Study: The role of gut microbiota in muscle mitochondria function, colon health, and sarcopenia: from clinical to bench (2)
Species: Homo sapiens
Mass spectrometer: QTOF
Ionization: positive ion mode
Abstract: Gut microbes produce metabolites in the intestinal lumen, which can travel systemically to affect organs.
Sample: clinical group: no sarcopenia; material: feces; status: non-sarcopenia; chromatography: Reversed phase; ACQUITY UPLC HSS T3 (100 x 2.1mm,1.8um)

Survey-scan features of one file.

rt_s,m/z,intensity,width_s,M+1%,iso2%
70,252.1,3.1e2,10,-,-
70,226.2,1.7e3,4,-,-
70,209.1,9.4e2,4,-,-
70,258.1,5.6e2,5,-,-
70,203.2,5.6e2,5,-,-
70,274.2,5.4e2,6,-,-
70,269.1,4.2e2,12,-,-
71,184.1,9.3e2,4,-,-
71,297.1,6.3e2,7,-,-
71,142.1,5.7e2,4,-,-
71,77.0,5.0e2,4,-,-
71,312.1,4.9e2,14,-,-
71,300.1,4.7e2,5,-,-
71,315.2,4.0e2,8,-,-
71,246.1,2.9e2,5,-,-
71,162.1,1.4e3,3,-,-
71,282.1,8.1e2,7,-,-
71,305.1,7.9e2,4,-,-
71,170.1,7.3e2,6,-,-
71,112.1,5.0e2,12,-,-
71,211.1,4.2e2,11,-,-
71,324.1,4.1e2,7,-,-
71,288.1,3.5e2,6,-,-
72,298.1,1.5e3,6,-,-
72,301.1,1.1e3,3,-,-
72,286.1,1.0e3,8,-,-
72,253.1,7.4e2,9,-,-
72,214.1,6.6e2,14,-,-
72,183.1,5.9e2,5,-,-
72,331.1,5.4e2,6,-,-
72,134.1,4.9e2,2,-,-
72,268.1,4.7e2,7,-,-
72,221.1,4.6e2,15,-,-
72,283.1,4.4e2,9,-,-
72,268.1,3.7e2,8,-,-
72,206.1,3.3e2,4,-,-
72,347.1,3.2e2,3,-,-
72,323.0,2.9e2,3,-,-
72,233.1,1.8e3,3,17,-
72,145.1,8.8e2,4,-,-
72,188.1,7.2e2,3,-,-
72,228.2,6.8e2,3,-,-
72,308.1,6.3e2,6,-,-
72,266.2,4.5e2,3,-,-
72,287.1,4.3e2,13,-,-
72,98.1,3.9e2,9,-,-
72,308.1,3.3e2,7,-,-
72,326.2,2.9e2,3,-,-
72,327.2,2.8e2,2,-,-
72,261.2,2.8e2,2,-,-
73,275.2,6.5e2,3,-,-
73,198.1,6.0e2,10,-,-
73,111.0,3.7e2,8,-,-
73,284.1,3.5e2,7,-,-
73,314.2,3.5e2,6,-,-
73,72.1,1.3e3,5,-,-
73,157.0,1.3e3,6,-,-
73,259.1,1.0e3,4,-,-
73,70.1,9.3e2,19,-,-
73,238.1,6.6e2,4,-,-
73,101.0,6.5e2,12,-,-
73,256.1,4.9e2,11,-,-
73,317.2,3.3e2,2,-,-
73,281.1,3.1e2,2,-,-
74,239.0,8.2e2,4,-,-
74,245.1,3.0e2,3,-,-
74,236.0,8.8e2,3,-,-
74,255.1,3.4e2,8,-,-
74,185.2,3.0e2,5,-,-
75,209.1,1.7e3,6,19,-
75,178.1,1.4e3,4,-,-
75,203.1,8.8e2,4,-,-
75,85.1,7.8e2,7,-,-
75,140.0,6.6e2,7,-,-
75,223.1,6.5e2,12,-,-
75,94.0,4.7e2,4,-,-
75,295.2,3.4e2,5,-,-
75,194.1,1.0e3,4,-,-
75,224.1,4.7e2,17,-,-
75,262.1,4.1e2,7,-,-
75,148.1,2.8e2,7,-,-
76,154.1,1.7e3,3,-,-
76,242.1,1.4e3,5,21,-
76,382.1,9.1e2,6,27,-
76,119.1,5.8e2,3,-,-
76,251.1,5.7e2,5,-,-
76,238.1,4.0e2,6,-,-
76,159.0,1.7e3,2,-,-
76,101.1,9.1e2,7,-,-
76,324.1,8.3e2,11,-,-
76,211.1,7.0e2,7,-,-
76,470.3,7.0e2,3,-,-
76,88.1,3.8e2,3,-,-
76,137.1,3.4e2,2,-,-
77,167.1,1.0e3,4,-,-
77,107.0,7.3e2,6,-,-
77,295.2,7.0e2,3,-,-
77,85.1,5.6e2,4,-,-
77,332.1,4.7e2,5,-,-
77,57.0,3.9e2,7,-,-
77,204.0,3.7e2,3,-,-
77,457.2,3.7e2,2,-,-
77,82.0,3.6e2,3,-,-
77,137.0,1.6e3,3,-,-
77,186.0,1.1e3,4,-,-
77,151.1,6.7e2,5,-,-
77,166.1,5.8e2,14,-,-
77,71.0,5.5e2,12,-,-
77,283.2,3.9e2,6,-,-
77,192.0,3.6e2,6,-,-
78,147.1,7.1e2,11,-,-
78,176.1,5.6e2,4,-,-
78,288.2,4.9e2,7,-,-
78,302.2,3.8e2,5,-,-
78,179.0,3.4e2,5,-,-
78,208.1,3.3e2,11,-,-
78,129.1,8.5e2,4,-,-
78,151.1,7.6e2,2,-,-
78,138.1,7.3e2,5,-,-
78,248.2,3.6e2,2,-,-
79,156.1,1.6e3,5,-,-
79,74.1,9.3e2,4,-,-
79,152.1,8.7e2,4,-,-
79,244.2,7.5e2,6,-,-
79,284.2,4.2e2,5,-,-
79,304.1,4.1e2,5,-,-
79,253.1,3.9e2,11,-,-
79,185.1,1.4e3,5,-,-
79,194.1,8.0e2,4,-,-
79,127.1,5.7e2,5,-,-
79,195.1,4.8e2,8,-,-
79,290.1,4.4e2,5,-,-
79,125.1,3.5e2,2,-,-
79,91.0,2.5e2,2,-,-
80,130.1,9.7e2,7,-,-
80,299.2,4.1e2,9,-,-
80,237.1,3.6e2,7,-,-
80,267.1,1.0e3,7,-,-
80,142.1,5.8e2,8,-,-
80,144.1,5.4e2,6,-,-
80,197.1,3.5e2,6,-,-
81,194.1,9.5e2,4,-,-
81,300.2,6.0e2,8,-,-
81,172.1,1.8e3,5,-,-
81,101.1,6.4e2,10,-,-
81,290.1,4.3e2,5,-,-
81,126.0,3.5e2,4,-,-
81,352.1,3.2e2,3,-,-
81,251.1,3.0e2,4,-,-
81,317.2,2.8e2,4,-,-
81,322.1,2.5e2,4,-,-
82,240.1,6.1e2,20,-,-
82,195.1,4.7e2,5,-,-
82,245.1,3.1e2,9,-,-
82,114.1,1.3e3,7,-,-
82,230.1,1.3e3,5,-,-
82,154.1,1.1e3,6,-,-
82,159.1,7.6e2,2,-,-
82,252.1,6.4e2,5,-,-
82,141.0,6.0e2,17,-,-
82,183.1,4.6e2,4,-,-
82,142.1,4.2e2,8,-,-
82,98.1,3.9e2,3,-,-
82,158.1,3.4e2,3,-,-
82,297.1,2.6e2,3,-,-
83,100.1,9.2e2,5,-,-
83,175.1,8.1e2,8,-,-
83,105.0,4.1e2,3,-,-
83,133.0,3.9e2,3,-,-
83,229.1,1.1e3,4,-,-
83,234.1,7.1e2,4,-,-
84,112.1,8.3e2,4,-,-
84,218.2,3.4e2,5,-,-
84,210.1,1.4e3,5,-,-
84,150.1,3.3e2,4,-,-
85,186.1,1.2e3,2,-,-
85,187.2,5.1e2,6,-,-
85,330.2,2.7e2,3,-,-
85,72.1,1.3e3,6,-,-
85,419.3,4.4e2,4,-,-
85,94.0,3.2e2,4,-,-
86,137.0,1.5e3,6,-,-
86,391.3,1.2e3,5,-,-
86,71.0,7.4e2,12,-,-
86,259.2,7.1e2,5,-,-
86,127.1,3.9e2,2,-,-
86,175.1,9.0e2,7,-,-
86,130.1,8.8e2,4,-,-
86,159.1,6.9e2,4,-,-
86,304.2,3.2e2,6,-,-
87,123.1,1.5e3,4,-,-
87,161.1,1.2e3,6,-,-
87,288.2,8.5e2,4,-,-
87,239.1,8.2e2,16,-,-
87,81.0,6.4e2,9,-,-
87,144.1,6.0e2,7,-,-
87,67.1,4.5e2,6,-,-
87,144.1,3.1e2,2,-,-
87,188.1,2.6e2,7,-,-
87,125.1,1.2e3,3,-,-
87,151.1,4.1e2,2,-,-
88,435.2,1.6e3,8,-,-
88,166.1,5.2e2,17,-,-
88,259.2,5.2e2,4,-,-
88,91.0,3.1e2,3,-,-
89,257.2,3.2e2,4,-,-
89,72.1,1.2e3,16,-,-
89,158.1,5.6e2,2,-,-
89,83.1,5.3e2,7,-,-
89,68.0,3.8e2,5,-,-
90,164.1,8.5e2,3,-,-
90,436.2,8.2e2,7,-,-
90,150.1,5.5e2,4,-,-
90,242.2,4.5e2,5,-,-
90,122.1,2.4e2,3,-,-
90,258.1,1.6e3,6,-,-
90,224.1,1.0e3,7,-,-
90,129.0,3.2e2,5,-,-
91,158.1,8.5e2,2,-,-
91,152.1,8.1e2,7,-,-
91,230.2,3.1e2,6,-,-
91,71.0,8.4e2,15,-,-
91,244.1,4.5e2,10,-,-
91,228.2,3.4e2,5,-,-
92,273.1,6.4e2,4,-,-
92,141.0,5.6e2,4,-,-
92,337.1,4.4e2,8,-,-
92,128.1,4.0e2,4,-,-
92,200.0,3.2e2,5,-,-
92,257.1,2.8e2,5,-,-
92,174.1,2.5e2,2,-,-
92,143.0,8.0e2,6,-,-
92,206.0,6.3e2,4,-,-
92,253.1,5.6e2,8,-,-
92,247.0,4.9e2,3,-,-
92,125.0,4.4e2,19,-,-
92,195.1,4.0e2,5,-,-
92,483.2,3.7e2,4,-,-
93,210.1,1.2e3,7,-,-
93,184.1,7.6e2,5,-,-
93,158.1,7.0e2,4,-,-
93,210.1,1.0e3,8,-,-
93,187.1,4.2e2,12,-,-
93,295.1,3.0e2,3,-,-
94,245.2,1.0e3,6,-,-
94,114.1,1.0e3,16,-,-
94,231.1,4.1e2,5,-,-
94,153.0,3.5e2,4,-,-
94,271.1,3.0e2,5,-,-
94,71.0,7.8e2,8,-,-
94,195.1,4.1e2,2,-,-
95,141.0,6.3e2,7,-,-
95,193.1,3.4e2,6,-,-
95,215.1,9.6e2,10,-,-
95,191.0,4.5e2,19,-,-
95,229.1,4.4e2,15,-,-
95,240.1,4.2e2,2,-,-
95,138.1,4.0e2,5,-,-
95,128.0,3.5e2,8,-,-
96,322.2,9.8e2,6,-,-
96,281.1,6.1e2,8,-,-
96,163.1,3.0e2,4,-,-
96,234.1,2.9e2,3,-,-
96,312.1,1.1e3,6,-,-
96,387.1,7.0e2,5,-,-
96,257.1,5.8e2,3,-,-
96,331.9,3.8e2,22,-,-
96,300.1,3.7e2,5,-,-
96,234.1,2.9e2,3,-,-
97,180.1,1.6e3,6,-,-
97,105.0,3.8e2,9,-,-
97,224.1,3.2e2,2,-,-
97,215.1,1.2e3,4,-,-
97,83.0,1.2e3,26,-,-
97,282.1,5.1e2,6,-,-
97,125.0,4.5e2,6,-,-
97,126.0,4.3e2,48,-,-
97,91.0,3.1e2,4,-,-
97,205.1,2.9e2,3,-,-
97,232.1,2.7e2,4,-,-
98,223.1,4.1e2,10,-,-
98,151.1,4.1e2,10,-,-
98,289.9,4.0e2,42,-,-
98,129.0,2.7e2,3,-,-
98,223.1,8.1e2,7,-,-
98,178.0,4.7e2,86,-,-
98,128.1,3.4e2,4,-,-
98,133.9,2.8e2,5,-,-
98,198.1,2.6e2,4,-,-
99,95.1,8.0e2,3,-,-
99,212.1,6.0e2,6,-,-
99,251.1,5.6e2,4,-,-
99,125.0,4.9e2,7,-,-
99,255.1,3.7e2,3,-,-
99,283.1,3.6e2,19,-,-
99,389.2,3.4e2,8,-,-
99,211.1,1.5e3,6,-,-
99,260.2,1.5e3,3,26,-
99,232.0,1.3e3,48,-,-
99,200.1,6.4e2,5,-,-
99,113.0,5.9e2,61,-,-
99,136.9,4.4e2,16,-,-
99,228.1,3.4e2,11,-,-
99,277.1,3.1e2,5,-,-
99,242.1,3.0e2,4,-,-
99,227.1,2.6e2,6,-,-
99,221.1,2.6e2,3,-,-
100,187.1,1.1e3,92,-,-
100,172.0,8.5e2,33,-,-
100,141.0,7.2e2,4,-,-
100,273.1,3.4e2,2,-,-
100,243.1,5.8e2,5,-,-
100,281.1,3.7e2,2,-,-
100,147.1,3.0e2,3,-,-
100,284.1,2.7e2,3,-,-
101,199.1,3.6e2,5,-,-
101,190.1,3.4e2,16,-,-
101,97.0,3.3e2,8,-,-
101,269.1,1.7e3,2,-,-
101,103.0,7.7e2,100,-,-
101,323.2,5.5e2,13,-,-
101,310.1,2.9e2,7,-,-
102,132.1,1.4e3,8,-,-
102,284.1,7.0e2,5,-,-
102,212.1,6.5e2,8,-,-
102,195.1,4.6e2,17,-,-
102,259.1,3.9e2,4,-,-
102,352.1,3.6e2,4,-,-
102,296.1,3.3e2,9,-,-
102,235.1,2.6e2,4,-,-
102,285.2,2.6e2,6,-,-
102,215.1,1.2e3,3,23,-
102,175.1,1.1e3,5,-,-
102,258.1,8.0e2,6,-,-
102,318.0,4.4e2,2,-,-
102,142.1,4.4e2,11,-,-
102,69.5,3.7e2,8,-,-
102,297.1,2.9e2,8,-,-
103,87.0,6.5e2,7,-,-
103,303.0,6.5e2,3,-,-
103,226.1,5.0e2,2,-,-
103,246.0,1.7e3,5,-,-
103,153.0,1.6e3,5,-,-
103,231.0,5.9e2,5,-,-
103,177.0,5.6e2,4,-,-
103,130.1,5.3e2,20,-,-
103,304.2,3.8e2,5,-,-
103,204.1,3.6e2,3,-,-
103,371.1,3.5e2,3,-,-
103,197.1,2.7e2,8,-,-
104,101.1,1.2e3,2,-,-
104,172.0,1.0e3,6,-,-
104,191.1,8.3e2,5,-,-
104,225.1,7.3e2,12,-,-
104,279.1,5.7e2,5,-,-
104,359.2,5.2e2,8,-,-
104,122.1,4.1e2,3,-,-
104,337.1,3.4e2,4,-,-
104,273.0,3.4e2,4,-,-
104,128.1,3.2e2,10,-,-
104,276.1,3.1e2,3,-,-
104,86.1,9.3e2,5,-,-
104,311.2,5.3e2,14,-,-
104,255.1,4.8e2,7,-,-
104,57.0,4.6e2,28,-,-
104,318.2,4.6e2,5,-,-
104,272.1,2.8e2,4,-,-
105,219.1,1.2e3,6,-,-
105,215.1,1.2e3,2,-,-
105,216.1,1.1e3,4,-,-
105,341.2,9.0e2,4,-,-
105,71.0,8.2e2,9,-,-
105,213.1,5.8e2,3,-,-
105,298.2,4.5e2,2,-,-
105,201.1,4.3e2,6,-,-
105,239.1,4.1e2,17,-,-
105,308.1,3.5e2,16,-,-
105,81.1,5.4e2,8,-,-
105,273.1,4.4e2,8,-,-
105,256.1,4.3e2,14,-,-
105,162.1,3.7e2,8,-,-
105,196.1,3.4e2,7,-,-
106,214.1,1.7e3,3,-,-
106,228.2,5.3e2,8,-,-
106,91.0,4.0e2,7,-,-
106,325.1,3.7e2,6,-,-
106,238.1,3.7e2,13,-,-
106,187.1,2.9e2,4,-,-
106,114.1,7.0e2,25,-,-
106,88.1,6.3e2,4,-,-
106,420.2,6.0e2,4,-,-
106,337.1,5.2e2,5,-,-
106,141.0,5.0e2,6,-,-
106,156.1,4.2e2,4,-,-
106,125.0,4.0e2,10,-,-
106,178.1,3.4e2,4,-,-
107,215.1,1.2e3,8,-,-
107,88.1,5.8e2,2,-,-
107,244.2,3.6e2,5,-,-
107,324.1,7.9e2,6,-,-
